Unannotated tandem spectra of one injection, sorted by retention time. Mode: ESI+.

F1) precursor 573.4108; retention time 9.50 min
x: [261.0304,313.3026,341.1736,384.2389,392.2433,426.2643,455.3576,478.1194,510.1952,527.1809,537.2219,538.1861,543.1772,554.2831,555.2313,555.4680,556.2356,557.0572]
abundance: [10.9,15.0,12.3,10.0,12.0,9.7,13.2,16.3,9.7,14.3,9.7,10.8,10.3,40.1,100.0,20.3,40.4,10.6]

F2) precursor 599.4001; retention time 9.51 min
x: [308.1086,335.2222,423.1534,448.7720,449.1666,467.0515,469.2441,492.2946,495.9912,537.2218,550.2417,555.2365,563.0629,580.2116,580.8718,581.2257,582.2930,583.1769]
abundance: [26.8,29.9,20.6,19.6,33.0,19.0,32.8,19.5,19.3,56.5,19.9,100.0,28.9,34.9,20.5,83.5,42.2,19.5]

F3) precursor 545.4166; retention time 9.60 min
x: [429.0308,430.0617,453.1208,459.0804,459.9970,470.0595,471.0424,472.0324,473.0578,485.0817,487.0385,488.0020,501.0979,502.0475,503.0275,504.0603,513.0610,529.0381]
abundance: [39.5,11.4,3.9,23.2,5.8,31.9,100.0,29.8,3.9,8.6,40.0,12.9,19.1,58.9,34.3,6.0,4.5,9.9]

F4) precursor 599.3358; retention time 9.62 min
x: [201.1125,255.1186,329.0901,383.1469,391.1332,392.0814,401.1213,441.1697,449.2132,467.1695,511.1852,529.2067,537.3607,555.2411,580.2760,581.1055,581.3752,583.0871]
abundance: [92.6,24.4,24.9,48.3,58.2,33.0,100.0,25.9,18.0,15.9,25.7,27.4,21.9,42.1,17.4,39.2,16.1,20.2]

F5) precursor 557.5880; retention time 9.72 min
x: [353.2405,383.3119,387.3251,401.3578,405.2498,409.2794,415.3242,423.3180,427.3849,429.3686,473.3127,487.3699,503.4026,521.4130,522.4205,539.4005,540.4115,555.2108]
abundance: [9.5,11.0,9.2,13.1,8.9,15.7,11.2,10.8,8.8,11.3,10.2,9.2,18.4,100.0,39.7,89.1,30.6,13.9]

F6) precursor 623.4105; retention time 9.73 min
x: [241.1157,285.1155,295.1669,369.1736,423.1787,441.1390,477.2115,490.0220,494.9842,495.3294,511.3036,518.4460,551.1513,552.1907,569.1918,604.2742,604.8663,605.3687]
abundance: [6.2,6.4,15.7,35.4,100.0,24.3,33.3,5.6,11.8,17.3,9.5,6.7,46.6,12.9,46.6,15.9,5.8,8.1]

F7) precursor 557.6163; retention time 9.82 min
x: [215.2369,243.1287,279.1624,377.2956,403.3910,409.3458,443.3632,445.2747,475.2609,503.3011,503.5991,521.4941,522.1245,522.4142,523.0719,533.8347,539.3684,540.3802]
abundance: [9.5,8.7,9.0,8.6,12.5,15.2,13.9,12.9,8.8,8.5,9.6,81.4,13.5,38.6,9.5,10.0,100.0,27.3]

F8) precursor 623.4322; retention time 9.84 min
x: [272.0304,275.1225,293.1716,294.2096,296.0728,319.0992,369.0922,423.1517,477.2166,495.2862,522.1421,551.1586,552.2109,569.1534,604.0851,604.3187,605.1526,621.3207]
abundance: [6.6,16.7,55.1,9.5,6.1,5.6,8.4,12.8,10.4,4.9,9.8,10.8,6.3,8.5,7.5,6.3,7.4,100.0]

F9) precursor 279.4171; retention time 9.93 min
x: [107.0854,109.0983,123.1330,135.0749,137.1225,149.0792,151.1286,159.0844,163.1362,165.1190,173.0739,177.1258,187.1357,219.1230,223.2140,243.1813,244.1480,261.1587]
abundance: [11.1,12.6,14.1,14.6,16.5,16.5,10.7,19.6,17.0,13.0,23.7,15.6,18.7,16.7,13.2,100.0,13.4,64.7]

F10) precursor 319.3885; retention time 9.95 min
x: [105.0216,136.1765,150.1154,207.0208,221.2070,237.1765,252.9912,271.2720,282.2090,284.2404,301.2126,302.1934,308.7090,312.0208,317.3655]
abundance: [2.7,2.1,8.4,4.4,2.3,2.5,6.0,7.5,6.1,4.4,100.0,18.4,6.5,7.2,8.9]

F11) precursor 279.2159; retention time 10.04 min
x: [121.1218,133.1053,135.1419,147.1281,149.1380,159.0924,161.1111,163.1290,173.1269,175.1165,177.1425,207.0961,221.1222,231.1745,241.1533,243.1394,259.1783,261.1970]
abundance: [47.3,30.6,50.0,30.2,55.2,26.9,54.4,45.2,30.7,42.5,27.1,28.2,28.1,43.4,65.0,61.2,100.0,66.3]

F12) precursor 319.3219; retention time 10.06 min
x: [161.8603,171.1467,191.9282,193.1158,199.0844,221.9592,241.1468,254.9281,256.1783,264.1631,272.0886,279.0218,282.2320,287.1909,290.0692,299.0944,300.1456,301.1071]
abundance: [30.7,28.8,18.3,27.3,29.8,25.6,27.1,14.9,16.0,28.1,29.0,18.9,30.2,16.7,23.0,46.0,100.0,62.2]

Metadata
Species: Fungi
Instrument: amaZon X
Preparation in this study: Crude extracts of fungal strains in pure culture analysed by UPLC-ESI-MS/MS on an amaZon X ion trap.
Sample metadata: method: UPLC-ESI-MS/MS, amaZon X; setting: root endosphere isolate; material: crude extract of pure fungal culture
Data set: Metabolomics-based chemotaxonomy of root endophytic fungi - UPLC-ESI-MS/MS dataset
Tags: Endophytes, Fungi
Repository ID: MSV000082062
